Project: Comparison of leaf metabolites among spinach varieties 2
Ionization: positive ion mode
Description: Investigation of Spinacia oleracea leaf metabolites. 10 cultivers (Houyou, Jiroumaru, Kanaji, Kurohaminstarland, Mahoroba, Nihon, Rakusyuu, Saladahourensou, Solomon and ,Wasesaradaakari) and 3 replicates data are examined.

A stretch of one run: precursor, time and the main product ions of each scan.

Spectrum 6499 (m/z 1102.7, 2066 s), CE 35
Product m/z	1084.6	1083.7	1044.5	892.4	666.4	665.3	648.4	647.4	486.4	485.3
intensity	49	13	30	17	100	78	33	24	20	15

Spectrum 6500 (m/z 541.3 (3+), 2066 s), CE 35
Product m/z	737.5	736.7	680.2	583.0	526.0	525.3	509.8	498.1	491.6
intensity	8	100	6	3	6	2	9	4	15

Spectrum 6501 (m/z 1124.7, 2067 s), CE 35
Product m/z	1106.7	1105.7	1096.8	1095.7	1066.6	1065.7	1038.7	1037.7	995.7	994.6
intensity	24	22	4	3	94	100	4	4	6	7

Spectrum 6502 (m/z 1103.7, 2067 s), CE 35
Product m/z	1085.7	1045.4	893.4	667.4	666.4	665.4	649.3	648.4	647.5	486.4
intensity	43	20	14	71	100	54	16	25	16	18

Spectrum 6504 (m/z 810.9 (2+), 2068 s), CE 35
Product m/z	1165.6	1164.6	1065.5	793.2	788.2	737.0	736.4	722.6	680.1	666.1
intensity	15	27	12	15	29	70	100	18	85	19

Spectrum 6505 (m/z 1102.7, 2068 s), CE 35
Product m/z	1084.7	1083.6	1044.5	1043.3	666.4	665.3	648.5	647.4	486.3	485.3
intensity	25	20	11	15	44	100	12	27	12	17

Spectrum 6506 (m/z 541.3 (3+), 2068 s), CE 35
Product m/z	737.4	736.8	680.2	525.9	509.9	498.0	491.6
intensity	8	100	5	8	11	4	12

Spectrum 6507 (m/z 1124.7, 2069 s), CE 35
Product m/z	1106.7	1105.7	1096.7	1067.7	1066.7	1065.8	1038.7	1037.6	995.7	994.7
intensity	29	19	3	2	93	100	4	4	7	5

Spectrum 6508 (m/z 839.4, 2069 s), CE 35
Product m/z	821.9	816.6	764.9	755.0	752.1	709.5	708.7	694.4	613.6	585.7
intensity	22	46	81	32	27	45	100	31	63	25

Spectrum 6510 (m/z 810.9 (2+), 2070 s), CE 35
Product m/z	1165.6	1164.6	793.2	788.5	787.9	737.5	736.6	722.9	680.1	666.0
intensity	9	19	8	10	8	11	100	12	47	11

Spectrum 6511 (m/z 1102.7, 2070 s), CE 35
Product m/z	1084.7	1083.6	1044.4	892.4	666.4	665.3	648.4	647.3	486.3	485.3
intensity	31	14	19	14	58	100	22	29	21	19

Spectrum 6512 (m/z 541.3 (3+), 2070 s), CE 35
Product m/z	737.5	736.8	680.2	583.0	525.9	509.9	498.1	491.6
intensity	15	100	5	3	9	9	5	15
